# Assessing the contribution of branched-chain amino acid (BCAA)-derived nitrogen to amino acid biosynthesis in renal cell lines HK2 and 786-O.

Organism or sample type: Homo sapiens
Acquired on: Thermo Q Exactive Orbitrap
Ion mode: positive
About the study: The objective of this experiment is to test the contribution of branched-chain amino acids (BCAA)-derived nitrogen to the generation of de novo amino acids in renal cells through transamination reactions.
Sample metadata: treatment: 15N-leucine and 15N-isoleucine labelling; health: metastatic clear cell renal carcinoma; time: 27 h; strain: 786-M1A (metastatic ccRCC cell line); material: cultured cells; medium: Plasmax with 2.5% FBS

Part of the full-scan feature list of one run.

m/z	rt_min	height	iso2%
98.984	2.32	5.7e5	-
439.381	2.32	1.0e5	-
340.881	2.34	8.2e4	-
168.946	2.36	2.5e5	-
254.173	2.38	9.4e4	-
105.953	2.40	1.2e5	-
144.927	2.45	1.2e5	-
483.407	2.45	1.2e5	-
527.433	2.45	8.5e4	-
388.226	2.47	1.4e5	-
236.916	2.47	8.5e4	-
336.310	2.51	1.5e5	-
260.221	2.51	1.4e5	-
237.169	2.51	8.4e4	-
272.258	2.53	1.3e5	-
276.195	2.55	6.1e5	-
313.175	2.55	3.7e5	-
237.911	2.55	3.5e5	-
159.047	2.55	1.1e5	-
117.102	2.55	1.0e5	-
333.188	2.55	9.1e4	-
335.157	2.57	2.7e5	-
151.032	2.57	2.6e5	-
244.190	2.57	1.5e5	-
600.466	2.57	9.3e4	-
526.292	2.57	8.3e4	-
343.294	2.59	8.0e5	-
134.081	2.59	6.4e5	-
316.284	2.59	4.5e5	-
496.339	2.59	4.2e5	-
166.097	2.59	3.8e5	-
262.143	2.59	3.5e5	-
302.305	2.59	2.9e5	-
522.354	2.59	2.5e5	-
502.291	2.59	2.3e5	-
240.170	2.59	2.3e5	-
480.307	2.59	1.7e5	-
270.181	2.59	1.5e5	-
466.328	2.59	1.4e5	-
556.440	2.59	1.4e5	-
251.175	2.59	1.4e5	-
540.445	2.59	1.2e5	-
383.216	2.59	1.1e5	-
338.265	2.59	1.1e5	-
212.164	2.59	1.0e5	-
358.206	2.61	1.0e6	-
306.180	2.61	7.9e5	-
423.227	2.61	7.2e5	-
402.232	2.61	6.5e5	-
280.165	2.61	5.9e5	-
202.180	2.61	4.7e5	-
225.133	2.61	4.4e5	-
282.278	2.61	4.3e5	-
267.144	2.61	3.8e5	-
318.299	2.61	3.8e5	-
252.159	2.61	3.4e5	-
190.053	2.61	3.3e5	-
260.128	2.61	3.2e5	-
256.165	2.61	3.1e5	-
96.044	2.61	2.9e5	-
127.086	2.61	2.8e5	-
442.227	2.61	2.4e5	-
163.057	2.61	2.4e5	-
342.201	2.61	2.3e5	-
446.259	2.61	2.2e5	-
226.180	2.61	2.2e5	-
180.101	2.61	2.2e5	-
372.185	2.61	2.2e5	-
237.123	2.61	2.1e5	-
214.252	2.61	2.0e5	-
235.117	2.61	2.0e5	-
155.118	2.61	1.9e5	-
193.133	2.61	1.8e5	-
399.212	2.61	1.7e5	-
283.164	2.61	1.6e5	-
138.066	2.61	1.4e5	-
416.336	2.61	1.4e5	-
416.212	2.61	1.4e5	-
227.175	2.61	1.3e5	-
139.086	2.61	1.2e5	-
504.264	2.61	1.2e5	-
187.144	2.61	1.1e5	-
155.106	2.61	1.1e5	-
231.123	2.61	1.0e5	-
200.128	2.61	9.8e4	-
272.185	2.61	9.3e4	-
196.063	2.63	1.0e6	-
167.092	2.63	9.5e5	-
215.138	2.63	9.2e5	-
203.048	2.63	7.5e5	-
302.147	2.63	7.4e5	-
231.083	2.63	6.7e5	-
247.166	2.63	6.5e5	-
122.096	2.63	5.9e5	-
125.071	2.63	5.9e5	-
242.117	2.63	5.8e5	-
228.122	2.63	5.4e5	-
260.185	2.63	5.3e5	-
170.117	2.63	5.3e5	-
192.068	2.63	5.1e5	-
